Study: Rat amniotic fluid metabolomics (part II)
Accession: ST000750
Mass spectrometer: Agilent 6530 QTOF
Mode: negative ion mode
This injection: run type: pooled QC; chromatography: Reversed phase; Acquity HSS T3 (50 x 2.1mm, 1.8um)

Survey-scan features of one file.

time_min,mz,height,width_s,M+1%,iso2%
27.34,666.605,1.6e3,7,61,-
27.35,199.850,1.9e3,20,-,-
27.36,600.325,1.8e3,21,29,-
27.38,304.912,1.8e3,52,-,-
27.39,599.320,5.1e3,69,-,-
27.39,173.956,1.5e3,6,-,-
27.42,249.844,1.6e3,31,-,-
27.45,260.900,1.6e3,33,-,-
27.49,197.808,1.5e3,5,-,-
27.51,693.625,2.2e3,6,29,-
27.52,682.591,1.1e4,7,43,43
27.53,776.569,1.4e3,8,39,-
27.54,692.621,4.3e3,7,-,-
27.60,248.965,2.1e3,98,-,-
27.64,249.844,1.6e3,10,-,-
27.64,259.871,1.4e3,17,-,-
27.68,203.885,1.7e3,46,-,-
27.69,201.882,1.9e3,11,-,-
27.73,195.813,1.7e3,6,-,-
27.74,197.809,2.1e3,111,-,-
27.74,159.947,1.5e3,20,-,-
27.76,849.661,3.2e3,11,56,46
27.77,927.677,4.3e3,9,58,-
27.77,945.641,1.6e3,9,64,36
27.78,917.653,1.7e3,9,-,-
27.78,995.665,1.7e3,9,54,-
27.79,989.647,2.1e3,10,-,-
27.81,102.937,5.2e3,182,-,-
27.81,138.894,1.5e3,6,-,-
27.84,684.591,4.9e3,8,45,11
27.85,692.622,3.8e3,8,54,19
27.88,166.923,1.6e3,96,-,-
27.96,600.324,1.5e3,53,31,-
27.98,227.202,1.5e3,31,-,-
28.01,149.919,1.5e3,62,-,-
28.06,417.242,1.5e3,33,-,-
28.08,793.584,1.7e3,8,46,-
28.10,792.582,2.4e3,8,-,-
28.12,199.850,1.9e3,67,-,-
28.13,658.527,1.4e3,8,-,-
28.15,657.524,2.8e3,8,-,-
28.15,780.583,2.1e3,9,63,29
28.17,670.591,1.9e3,10,-,-
28.21,766.566,3.6e3,10,60,28
28.24,259.871,1.6e3,19,-,-
28.24,896.677,1.6e3,10,61,26
28.25,128.881,1.5e3,104,-,-
28.37,209.834,1.6e3,103,-,-
28.38,132.869,2.1e3,17,-,-
28.38,248.964,1.9e3,11,-,-
28.38,232.913,1.5e3,28,-,-
28.39,201.885,2.6e3,41,-,-
28.41,195.811,1.5e3,4,-,-
28.45,922.691,4.1e3,12,58,24
28.55,201.885,2.5e3,60,-,-
28.57,132.871,2.2e3,3,-,-
28.62,249.844,1.6e3,50,-,-
28.68,983.994,1.6e3,391,-,-
28.79,173.926,2.5e3,9,-,-
28.82,310.930,1.7e3,192,-,-
28.94,102.938,4.5e3,39,-,-
28.95,132.871,2.3e3,5,-,-
29.05,284.879,3.3e3,74,-,-
29.07,284.876,2.8e3,6,-,-
29.12,248.965,2.1e3,22,-,-
29.15,199.850,1.5e3,33,-,-
29.21,685.607,2.7e3,6,-,-
29.21,259.872,1.5e3,59,-,-
29.22,780.582,9.1e3,9,66,22
29.22,694.637,2.7e3,9,49,15
29.23,684.607,4.9e3,9,48,48
29.25,197.809,1.5e3,14,-,-
29.35,304.913,1.8e3,129,-,-
29.42,249.844,1.6e3,15,-,-
29.47,173.927,2.7e3,30,-,-
29.52,173.926,2.8e3,6,-,-
29.65,248.964,2.0e3,42,-,-
29.80,102.939,4.2e3,28,-,-
29.80,132.869,2.8e3,74,-,-
29.82,304.914,1.6e3,12,-,-
29.90,102.939,4.2e3,6,-,-
